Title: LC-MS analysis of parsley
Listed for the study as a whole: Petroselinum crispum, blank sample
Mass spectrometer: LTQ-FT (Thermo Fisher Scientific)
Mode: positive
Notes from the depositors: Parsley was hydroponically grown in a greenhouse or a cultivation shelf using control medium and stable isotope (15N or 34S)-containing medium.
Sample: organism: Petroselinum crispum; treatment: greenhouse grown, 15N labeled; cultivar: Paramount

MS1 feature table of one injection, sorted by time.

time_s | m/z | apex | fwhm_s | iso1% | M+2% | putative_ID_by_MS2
2743 | 516.2069 | 2.0e5 | 84 | - | - |
2743 | 415.1599 | 1.6e5 | 80 | - | - |
2743 | 526.2039 | 7.9e4 | 289 | - | - |
2743 | 553.2823 | 3.3e4 | 152 | - | - |
2760 | 565.1547 | 2.5e7 | 48 | 29 | 7 | C26H29O14+
2760 | 433.1704 | 7.2e5 | 82 | - | - |
2760 | 271.0597 | 5.6e4 | 59 | - | - |
2760 | 552.5222 | 3.5e4 | 110 | - | - |
2790 | 476.2883 | 7.1e6 | 45 | - | - |
2790 | 429.1393 | 7.2e5 | 93 | - | - |
2790 | 699.2786 | 9.9e4 | 59 | - | - |
2801 | 425.0925 | 7.4e4 | 73 | - | - |
2818 | 595.1658 | 1.0e7 | 74 | 30 | 7 | C27H31O15+
2818 | 1189.3259 | 2.0e6 | 45 | - | - |
2818 | 845.4402 | 6.6e4 | 86 | - | - |
2818 | 198.1852 | 1.4e4 | 75 | - | - |
2835 | 339.0924 | 1.2e5 | 62 | - | - |
2835 | 591.3375 | 1.9e4 | 75 | - | - |
2877 | 564.3408 | 6.3e6 | 58 | - | - |
2877 | 931.4432 | 4.3e4 | 118 | - | - |
2893 | 651.3931 | 1.3e5 | 56 | - | - |
2893 | 651.4335 | 9.8e4 | 85 | - | - |
2905 | 651.1544 | 7.3e7 | 55 | 31 | 8 |
2905 | 608.3683 | 3.1e6 | 55 | - | - |
2905 | 1301.3105 | 1.7e6 | 55 | 60 | 26 |
2905 | 490.1923 | 3.4e5 | 87 | - | - |
2905 | 519.1142 | 6.6e4 | 85 | - | - |
2920 | 462.2337 | 1.3e5 | 100 | - | - |
2931 | 1331.3191 | 6.0e5 | 52 | 69 | 28 |
2931 | 399.1653 | 2.2e5 | 43 | - | - |
2931 | 435.2059 | 1.5e5 | 43 | - | - |
2949 | 681.1656 | 2.3e7 | 52 | 34 | 10 |
2949 | 652.3943 | 2.3e6 | 52 | - | - |
2949 | 457.2071 | 2.5e5 | 52 | - | - |
2949 | 681.4254 | 8.1e4 | 52 | - | - |
2964 | 446.1657 | 1.5e6 | 40 | - | - | C19H28NO11+
2964 | 523.3473 | 9.6e4 | 198 | - | - |
2964 | 464.2489 | 8.8e4 | 57 | - | - |
2964 | 643.2127 | 5.1e4 | 67 | - | - |
2972 | 696.4199 | 3.3e6 | 40 | - | - |
2972 | 538.3592 | 5.8e4 | 69 | - | - |
2972 | 510.2549 | 4.6e4 | 100 | - | - |
2989 | 737.1559 | 8.7e6 | 48 | 36 | 10 |
2989 | 425.0923 | 8.6e4 | 155 | - | - |
3002 | 466.2647 | 4.0e5 | 69 | - | - |
3002 | 609.3470 | 5.6e4 | 81 | - | - |
3020 | 462.2337 | 1.2e5 | 115 | - | - |
3020 | 683.3872 | 7.4e4 | 49 | - | - |
3033 | 519.1127 | 1.3e7 | 67 | 28 | - |
3033 | 767.1665 | 3.6e5 | 67 | 36 | - |
3033 | 1169.2626 | 1.7e5 | 49 | - | - |
3033 | 207.0862 | 3.0e4 | 2868 | - | - |
3069 | 549.1240 | 5.8e6 | 53 | 28 | 7 |
3069 | 681.2710 | 4.2e5 | 71 | - | - |
3069 | 1199.2707 | 7.2e4 | 71 | 66 | - |
3085 | 596.2540 | 9.5e4 | 105 | - | - |
3085 | 769.3867 | 2.2e4 | 101 | - | - |
3104 | 858.4294 | 1.8e4 | 105 | - | - |
3121 | 466.2645 | 8.0e5 | 52 | 24 | - |
3138 | 693.1662 | 4.2e5 | 70 | 36 | - |
3138 | 442.2644 | 2.7e5 | 147 | - | - |
3138 | 195.0873 | 8.8e3 | 167 | - | - |
3156 | 695.1817 | 9.1e5 | 73 | - | - | C31H35O18+
3156 | 559.1461 | 5.5e4 | 56 | - | - |
3174 | 827.2031 | 9.5e4 | 58 | - | - |
3174 | 485.2388 | 2.6e4 | 114 | - | - |
3194 | 849.2438 | 8.6e4 | 76 | - | - |
3194 | 724.4700 | 7.3e4 | 76 | - | - |
3194 | 392.2882 | 1.1e4 | 255 | - | - |
3214 | 224.1855 | 9.5e4 | 78 | - | - |
3214 | 207.1589 | 5.3e4 | 78 | - | - |
3232 | 172.1696 | 7.9e3 | 220 | - | - |
3251 | 805.2188 | 4.6e4 | 110 | 36 | - |
3270 | 801.2216 | 7.6e4 | 54 | 39 | - |
3270 | 875.2596 | 3.0e4 | 92 | - | - |
3270 | 970.3705 | 1.5e4 | 73 | - | - |
3288 | 952.3461 | 3.9e4 | 107 | - | - |
3288 | 550.3225 | 3.8e4 | 74 | - | - |
3306 | 490.1705 | 3.0e5 | 191 | 27 | - |
3306 | 1083.4285 | 1.3e5 | 54 | - | - |
3306 | 623.2660 | 1.1e5 | 54 | - | - |
3306 | 473.1440 | 5.0e4 | 220 | - | - |
3342 | 951.3496 | 7.6e4 | 145 | - | - |
3342 | 650.0023 | 2.4e4 | 145 | - | - |
3342 | 442.0056 | 1.3e4 | 145 | - | - |
3376 | 831.2328 | 6.0e4 | 107 | - | - |
3394 | 453.1393 | 7.1e6 | 67 | 24 | - | C21H25O11+
3394 | 617.1866 | 5.9e6 | 85 | 34 | 8 |
3394 | 634.2129 | 4.9e6 | 52 | 36 | - |
3394 | 471.1499 | 2.9e6 | 67 | 23 | - |
3394 | 721.1985 | 6.1e5 | 67 | - | - |
3394 | 1175.3243 | 3.6e5 | 85 | - | - |
3394 | 1193.3554 | 2.0e5 | 100 | - | - |
3394 | 184.0894 | 1.3e4 | 209 | - | - |
3410 | 789.1873 | 3.1e6 | 85 | - | - |
3410 | 413.1078 | 2.8e6 | 48 | 21 | - |
3410 | 953.2360 | 1.3e6 | 48 | - | - |
3410 | 436.1239 | 5.6e5 | 85 | 21 | - |
3410 | 309.0969 | 2.5e5 | 137 | - | - |
3410 | 1048.3100 | 1.6e5 | 85 | - | - |
3410 | 581.1280 | 6.1e4 | 119 | - | - |
3410 | 519.1109 | 5.3e4 | 66 | - | - |
3410 | 391.2840 | 4.2e4 | 4404 | - | - |
3410 | 442.0142 | 4.1e4 | 103 | - | - |
3425 | 395.0971 | 8.8e6 | 48 | 20 | 4 | C18H19O10+
3425 | 559.1446 | 6.5e6 | 48 | 30 | 7 |
3425 | 576.1710 | 4.3e6 | 66 | 31 | 7 |
3425 | 1117.2808 | 3.7e6 | 48 | 60 | 24 |
3425 | 1134.3093 | 2.1e6 | 85 | 63 | 22 |
3425 | 597.1014 | 1.1e5 | 119 | - | - |
3425 | 586.1047 | 7.6e4 | 85 | - | - |
3425 | 287.2216 | 1.5e4 | 359 | - | - |
3479 | 835.2598 | 1.2e5 | 90 | - | - |
3479 | 857.2494 | 5.9e4 | 108 | 47 | - |
3479 | 681.1670 | 1.4e4 | 456 | - | - |
3514 | 490.1702 | 2.5e5 | 72 | - | - |
3514 | 309.0967 | 1.8e5 | 54 | - | - |
3514 | 420.2227 | 8.0e4 | 72 | - | - |
3514 | 962.3087 | 3.0e4 | 163 | 56 | - |
3533 | 681.2714 | 1.4e4 | 181 | - | - |
3551 | 634.2116 | 2.3e5 | 73 | 34 | - |
3551 | 453.1393 | 9.3e4 | 73 | - | - |
3551 | 471.1495 | 7.2e4 | 91 | - | - |
3551 | 859.2637 | 4.7e4 | 181 | - | - |
3551 | 207.1587 | 9.1e3 | 474 | - | - |
3569 | 1176.3250 | 1.6e4 | 181 | - | - |
3587 | 576.1705 | 4.4e5 | 73 | - | - |
3587 | 565.1549 | 2.7e4 | 675 | - | - |
3587 | 861.2758 | 1.1e4 | 109 | - | - |
3587 | 1233.3440 | 8.3e3 | 73 | - | - |
3606 | 309.1329 | 7.4e4 | 73 | - | - | C16H21O6+
3606 | 1117.2791 | 6.4e4 | 146 | - | - |
3606 | 1192.3467 | 2.2e4 | 127 | - | - |
3606 | 998.7522 | 1.3e4 | 458 | - | - |
3606 | 301.2171 | 9.1e3 | 73 | - | - |
3606 | 999.2514 | 7.4e3 | 253 | - | - |
3606 | 255.0993 | 4.4e3 | 289 | - | - |
3624 | 703.1868 | 5.6e4 | 199 | 37 | - |
3624 | 789.1845 | 2.9e4 | 91 | 29 | - |
3624 | 621.2491 | 1.5e4 | 73 | - | - |
3624 | 589.2600 | 1.2e4 | 73 | - | - |
3624 | 392.2277 | 6.5e3 | 348 | - | - |
3624 | 520.1180 | 5.9e3 | 241 | - | - |
3642 | 182.9851 | 2.9e3 | 109 | - | - |
3660 | 867.2332 | 5.4e4 | 201 | - | - |
3660 | 306.1902 | 7.4e3 | 215 | - | - |
3660 | 239.0812 | 7.0e3 | 222 | - | - |
3678 | 653.1599 | 1.5e4 | 219 | - | - |
3678 | 566.1578 | 6.5e3 | 233 | - | - |
3715 | 998.5037 | 1.3e4 | 309 | 87 | - |
3715 | 998.2605 | 9.0e3 | 348 | - | - |
3715 | 357.2450 | 8.4e3 | 682 | - | - |
3733 | 309.1329 | 3.8e4 | 80 | - | - | C16H21O6+
3733 | 1161.8447 | 2.4e4 | 98 | - | - |
3755 | 1125.0829 | 5.5e4 | 125 | 69 | - |
3755 | 1124.8363 | 3.7e4 | 146 | 136 | - |
3755 | 1124.5858 | 2.3e4 | 105 | - | - |
3755 | 1161.3723 | 1.6e4 | 184 | - | - |
3755 | 900.6684 | 1.1e4 | 107 | - | - |
3755 | 549.1282 | 4.7e3 | 140 | - | - |
3755 | 204.0870 | 3.5e3 | 87 | - | - |
3777 | 318.1927 | 4.3e3 | 385 | - | - |
3800 | 271.0599 | 6.7e4 | 85 | - | - |
3800 | 1005.5058 | 2.5e4 | 84 | 114 | - |
3800 | 1340.0168 | 2.2e4 | 122 | - | - |
3800 | 1005.2532 | 2.0e4 | 84 | 169 | - |
3800 | 167.1065 | 7.6e3 | 107 | - | - |
3800 | 376.2314 | 7.3e3 | 330 | - | - |
3820 | 1162.1026 | 1.6e4 | 199 | - | - |
3840 | 1006.4967 | 2.2e4 | 78 | - | - |
3860 | 705.1811 | 6.0e4 | 58 | - | - |
3860 | 722.2065 | 3.8e4 | 95 | - | - |
3860 | 279.1588 | 5.8e3 | 703 | - | - |
3860 | 384.2361 | 4.9e3 | 421 | - | - |
3879 | 541.1333 | 2.5e4 | 114 | - | - |
3899 | 199.9876 | 7.1e3 | 232 | - | - |
3899 | 475.1261 | 6.6e3 | 348 | - | - |
3899 | 520.1158 | 6.2e3 | 168 | - | - |
3917 | 358.3674 | 7.0e3 | 421 | - | - |
3935 | 537.2644 | 6.4e4 | 74 | - | - |
3935 | 246.1349 | 4.3e3 | 276 | - | - |
3954 | 397.2150 | 3.3e3 | 74 | - | - |
3972 | 364.2319 | 6.1e3 | 201 | - | - |
3972 | 267.2359 | 4.6e3 | 395 | - | - |
3990 | 1019.4904 | 1.0e5 | 73 | - | - |
3990 | 322.1856 | 1.3e4 | 73 | - | - |
3990 | 1028.8041 | 1.1e4 | 128 | 58 | - |
4009 | 819.4309 | 1.6e4 | 91 | - | - |
4009 | 398.2544 | 7.2e3 | 245 | - | - |
4009 | 454.2626 | 5.7e3 | 91 | - | - |
4009 | 371.2241 | 5.6e3 | 128 | - | - |
4009 | 336.2022 | 3.6e3 | 128 | - | - |
4027 | 822.4472 | 5.8e4 | 73 | - | - |
4027 | 392.2863 | 1.2e4 | 1309 | - | - |
4027 | 250.2088 | 3.5e3 | 204 | - | - |
4045 | 1029.0494 | 1.7e4 | 131 | 84 | - |
4045 | 1105.0029 | 8.9e3 | 168 | - | - |
4063 | 355.2297 | 5.4e3 | 475 | - | - |
4082 | 1029.2983 | 1.6e4 | 204 | - | - |
4100 | 380.2271 | 9.7e3 | 204 | - | - |
4100 | 246.1343 | 3.3e3 | 131 | - | - |
4140 | 199.9878 | 2.7e3 | 131 | - | - |
4140 | 283.2659 | 2.4e3 | 113 | - | - |
4176 | 390.2658 | 6.8e3 | 435 | - | - |
4176 | 568.3429 | 6.0e3 | 148 | - | - |
4194 | 632.3630 | 6.1e4 | 78 | - | - |
4194 | 597.3265 | 4.1e4 | 78 | - | - |
4194 | 579.3158 | 3.8e4 | 78 | - | - |
4236 | 228.1956 | 2.5e5 | 75 | - | - | C13H26NO2+
4254 | 315.2319 | 1.8e4 | 126 | - | - |
4254 | 448.2504 | 3.9e3 | 111 | - | - |
4270 | 344.2694 | 4.8e3 | 163 | - | - |
4321 | 217.0493 | 1.9e6 | 67 | 13 | - |
4321 | 425.2666 | 1.1e4 | 179 | - | - |
4321 | 377.2887 | 6.1e3 | 216 | - | - |
4339 | 283.2058 | 1.4e4 | 86 | - | - |
4392 | 266.2323 | 2.8e5 | 67 | 13 | - |
4392 | 249.2058 | 2.2e5 | 67 | 14 | - |
4392 | 615.4049 | 6.7e4 | 86 | - | - |
4392 | 271.1879 | 3.1e4 | 102 | - | - |
4392 | 607.1665 | 1.1e4 | 299 | - | - |
4408 | 253.0855 | 1.1e7 | 48 | 19 | 2 | C16H13O3+
4408 | 736.6836 | 4.6e4 | 203 | - | - |
4441 | 368.2442 | 6.2e3 | 154 | - | - |
4457 | 261.1743 | 4.4e5 | 71 | - | - |
4457 | 344.2681 | 6.4e3 | 119 | - | - |
4529 | 317.1016 | 5.4e5 | 51 | - | - | C17H17O6+
4529 | 172.1698 | 7.9e3 | 168 | - | - |
4541 | 287.0910 | 1.4e7 | 68 | - | - |
4541 | 225.0967 | 4.3e4 | 2840 | - | - |
4562 | 660.3946 | 1.6e5 | 82 | - | - |
4562 | 607.3460 | 8.5e4 | 82 | 46 | - | C33H51O10+
4562 | 625.3572 | 6.0e4 | 82 | - | - |
4562 | 665.3514 | 5.6e4 | 82 | - | - |
4562 | 681.3253 | 3.9e4 | 100 | - | - |
4562 | 397.2174 | 7.2e3 | 139 | - | - |
4593 | 221.1663 | 3.3e6 | 65 | 15 | - |
4593 | 519.3199 | 4.2e5 | 114 | - | - |
4686 | 209.1170 | 2.3e6 | 47 | 12 | - | C12H17O3+
4686 | 250.1434 | 1.2e6 | 47 | 15 | - |
4686 | 194.0935 | 5.1e5 | 47 | - | - |
4686 | 565.1530 | 2.1e4 | 172 | - | - |
4686 | 342.2535 | 7.5e3 | 215 | - | - |
4699 | 479.2890 | 1.3e6 | 31 | 26 | - |
4699 | 389.1785 | 9.5e3 | 125 | - | - |
4717 | 358.3669 | 1.9e4 | 81 | - | - |
4733 | 341.2109 | 3.9e5 | 81 | - | - | C22H29O3+
4733 | 357.2057 | 7.4e4 | 53 | - | - |
4770 | 301.2161 | 5.1e4 | 93 | - | - |
4788 | 485.2867 | 1.6e4 | 127 | - | - |
4788 | 224.1856 | 7.6e3 | 321 | - | - |
4807 | 344.2690 | 7.7e3 | 339 | - | - |
4845 | 184.0895 | 1.1e4 | 342 | - | - |
4863 | 397.2184 | 6.4e3 | 181 | - | - |
4881 | 687.4873 | 6.8e3 | 92 | - | - |
4917 | 521.3362 | 2.5e6 | 88 | 29 | - |
4917 | 520.3402 | 8.8e4 | 91 | - | - |
4917 | 315.1938 | 9.0e3 | 106 | - | - |
4935 | 785.4275 | 1.8e5 | 88 | 48 | - |
4935 | 193.0858 | 1.5e5 | 51 | - | - |
4935 | 376.2875 | 5.6e4 | 88 | 25 | - |
4935 | 283.2054 | 5.5e4 | 88 | - | - |
4935 | 315.2318 | 4.9e4 | 70 | - | - |
4935 | 341.2505 | 4.8e4 | 318 | - | - |
4935 | 343.2659 | 4.6e4 | 595 | - | - |
4935 | 487.2964 | 4.4e4 | 142 | - | - |
4935 | 759.5647 | 4.4e4 | 667 | 48 | - |
4935 | 345.2816 | 3.9e4 | 106 | 24 | - |
4935 | 711.4962 | 2.7e4 | 120 | - | - |
4935 | 359.2607 | 2.3e4 | 160 | - | - |
4935 | 329.2871 | 2.0e4 | 969 | - | - |
4935 | 504.3238 | 1.8e4 | 142 | - | - |
4935 | 442.0184 | 1.3e4 | 124 | - | - |
4935 | 607.1668 | 1.2e4 | 106 | - | - |
4935 | 679.4615 | 1.2e4 | 102 | - | - |
4935 | 687.4966 | 1.1e4 | 119 | - | - |
4935 | 357.2469 | 1.0e4 | 88 | - | - |
4935 | 250.2089 | 7.4e3 | 285 | - | - |
4951 | 350.2679 | 1.7e4 | 88 | - | - |
4951 | 582.3659 | 1.4e4 | 124 | - | - |
4951 | 368.2429 | 6.8e3 | 217 | - | - |
4969 | 552.3530 | 6.3e3 | 277 | - | - |
4987 | 373.2372 | 2.9e6 | 50 | 26 | - | C23H33O4+
4987 | 355.2267 | 1.5e6 | 50 | 24 | - | C23H31O3+
4987 | 433.2582 | 1.5e6 | 68 | - | - |
4987 | 450.2850 | 9.3e5 | 68 | 27 | 4 |
4987 | 472.2189 | 2.6e4 | 68 | - | - |
5001 | 455.2898 | 1.1e6 | 50 | 23 | - |
5001 | 371.2215 | 5.0e5 | 68 | 26 | - |
5001 | 736.6841 | 1.8e4 | 267 | - | - |
5001 | 352.2461 | 7.7e3 | 121 | - | - |
5036 | 325.2544 | 3.1e3 | 126 | - | - |
5073 | 343.2264 | 8.5e5 | 54 | - | - | C22H31O3+
5073 | 345.2326 | 2.8e4 | 90 | - | - |
5108 | 445.1200 | 8.6e3 | 226 | - | - |
5108 | 342.2518 | 7.1e3 | 108 | - | - |
5144 | 481.3055 | 6.6e4 | 106 | - | - |
5163 | 279.1589 | 8.0e3 | 105 | - | - |
5163 | 362.2195 | 4.8e3 | 142 | - | - |
5178 | 700.4274 | 2.3e4 | 89 | - | - |
5178 | 354.3187 | 7.7e3 | 178 | - | - |
5178 | 297.2430 | 5.0e3 | 88 | - | - |
5178 | 226.1001 | 3.5e3 | 106 | - | - |
5194 | 301.1068 | 1.0e6 | 52 | - | - |
5214 | 497.3363 | 2.0e6 | 51 | 27 | - |
5214 | 193.0858 | 6.3e4 | 82 | - | - |
5214 | 523.2786 | 5.9e4 | 67 | - | - |
5233 | 184.0896 | 8.4e3 | 686 | - | - |
5245 | 271.0962 | 4.1e6 | 51 | - | - | C16H15O4+
5245 | 760.5696 | 2.3e4 | 321 | - | - |
5245 | 785.5812 | 1.4e4 | 485 | - | - |
5245 | 392.2855 | 8.2e3 | 450 | - | - |
5265 | 523.3520 | 1.0e5 | 56 | - | - |
5265 | 550.3370 | 1.6e4 | 650 | - | - |
5319 | 552.3496 | 7.8e3 | 164 | - | - |
5356 | 623.3797 | 3.3e4 | 55 | - | - |
5374 | 758.4703 | 3.9e4 | 91 | - | - |
5374 | 346.2846 | 6.8e3 | 311 | - | - |
5374 | 315.1931 | 6.2e3 | 147 | - | - |
5392 | 523.3525 | 1.6e5 | 73 | - | - |
5392 | 704.5271 | 1.1e4 | 146 | - | - |
5392 | 356.4591 | 6.0e3 | 165 | - | - |
5410 | 485.2875 | 1.8e4 | 184 | - | - |
5410 | 297.2423 | 7.4e3 | 184 | - | - |
5410 | 480.1584 | 6.2e3 | 220 | - | - |
5429 | 478.3169 | 2.4e4 | 91 | - | - |
5447 | 357.2044 | 7.3e4 | 75 | - | - |
5447 | 813.4558 | 1.5e4 | 93 | 43 | - |
5467 | 279.1584 | 1.4e4 | 93 | - | - |
5467 | 376.2318 | 4.2e3 | 93 | - | - |
5485 | 564.3520 | 9.6e3 | 294 | - | - |
5485 | 354.3189 | 8.7e3 | 421 | - | - |
5485 | 548.3216 | 8.0e3 | 512 | - | - |
5485 | 331.1885 | 3.8e3 | 238 | - | - |
5503 | 618.4282 | 9.9e4 | 111 | - | - |
5503 | 327.2311 | 1.2e4 | 91 | - | - |
5521 | 888.5323 | 2.4e5 | 73 | 48 | 15 |
5521 | 853.4939 | 6.9e4 | 73 | 42 | - |
5521 | 691.4419 | 3.7e4 | 73 | - | - |
5521 | 555.1801 | 4.3e3 | 93 | - | - |
5540 | 203.1793 | 1.2e4 | 73 | - | - |
5558 | 327.2712 | 6.1e4 | 1189 | 24 | - |
5558 | 736.6934 | 8.8e3 | 91 | - | - |
5558 | 271.1876 | 5.6e3 | 420 | - | - |
5558 | 283.2632 | 4.8e3 | 385 | - | - |
5558 | 420.2596 | 4.2e3 | 183 | - | - |
5576 | 205.1949 | 1.6e4 | 109 | - | - |
5576 | 729.5188 | 1.0e4 | 146 | - | - |
5576 | 359.2632 | 4.5e3 | 201 | - | - |
5594 | 283.2052 | 1.4e4 | 91 | - | - |
5594 | 705.5325 | 6.9e3 | 147 | - | - |
5594 | 573.4942 | 3.9e3 | 92 | - | - |
5613 | 566.3688 | 7.2e3 | 385 | - | - |
5631 | 829.5371 | 3.0e4 | 128 | 45 | - |
5649 | 618.4265 | 7.9e4 | 55 | 36 | - |
5649 | 730.4759 | 7.0e4 | 55 | - | - |
5649 | 635.4307 | 7.0e4 | 92 | 40 | - |
5649 | 657.4137 | 9.6e3 | 146 | - | - |
5649 | 428.3374 | 6.1e3 | 638 | - | - |
5668 | 279.1591 | 1.2e5 | 74 | - | - |
5668 | 351.1590 | 5.9e4 | 73 | - | - | C22H23O4+
5668 | 264.2319 | 3.3e4 | 92 | - | - |
5668 | 532.3235 | 6.8e3 | 183 | - | - |
5686 | 421.2009 | 9.8e4 | 55 | - | - | C26H29O5+
5704 | 698.4474 | 1.6e6 | 73 | 43 | 11 |
5704 | 663.4105 | 4.5e5 | 73 | 39 | - |
5704 | 645.4006 | 2.7e5 | 73 | 40 | - |
5704 | 719.3774 | 2.2e5 | 73 | 42 | - |
5704 | 703.4028 | 1.7e5 | 73 | 33 | - |
5704 | 518.3459 | 2.6e4 | 164 | - | - |
5704 | 535.3465 | 8.3e3 | 330 | - | - |
5722 | 501.3579 | 1.8e5 | 55 | - | - | C31H49O5+
5759 | 371.2216 | 8.9e5 | 55 | 25 | - | C23H31O4+
5759 | 393.2038 | 2.4e5 | 55 | - | - | C23H30NaO4+
5759 | 353.2113 | 1.4e5 | 73 | - | - |
5759 | 618.4249 | 8.3e4 | 73 | 38 | - |
5759 | 287.0913 | 6.1e4 | 55 | - | - |
5759 | 383.2574 | 2.4e4 | 55 | - | - |
5759 | 786.5085 | 1.2e4 | 127 | - | - |
5759 | 599.4060 | 1.2e4 | 274 | - | - |
5759 | 690.6449 | 1.0e4 | 109 | - | - |
5759 | 301.2165 | 7.0e3 | 127 | - | - |
5777 | 762.5324 | 1.0e4 | 328 | - | - |
5777 | 634.4159 | 9.1e3 | 109 | - | - |
5795 | 362.3096 | 5.6e3 | 585 | - | - |
5795 | 392.2851 | 4.9e3 | 201 | - | - |
5795 | 392.2271 | 4.0e3 | 164 | - | - |
5813 | 760.5680 | 7.5e3 | 200 | - | - |
5813 | 555.1741 | 6.3e3 | 274 | - | - |
5832 | 532.3295 | 1.3e4 | 218 | - | - |
5832 | 554.1760 | 9.9e3 | 383 | - | - |
5832 | 207.1586 | 4.9e3 | 127 | - | - |
5850 | 653.1607 | 6.8e3 | 232 | - | - |
5868 | 864.5267 | 6.8e4 | 91 | 58 | - |
5868 | 449.2673 | 2.0e4 | 234 | - | - |
5868 | 555.2764 | 7.1e3 | 164 | - | - |
5886 | 797.5270 | 3.4e4 | 128 | - | - |
5886 | 287.0913 | 3.3e4 | 73 | - | - |
5886 | 466.2910 | 2.5e4 | 342 | - | - |
5886 | 206.1982 | 7.1e3 | 162 | - | - |
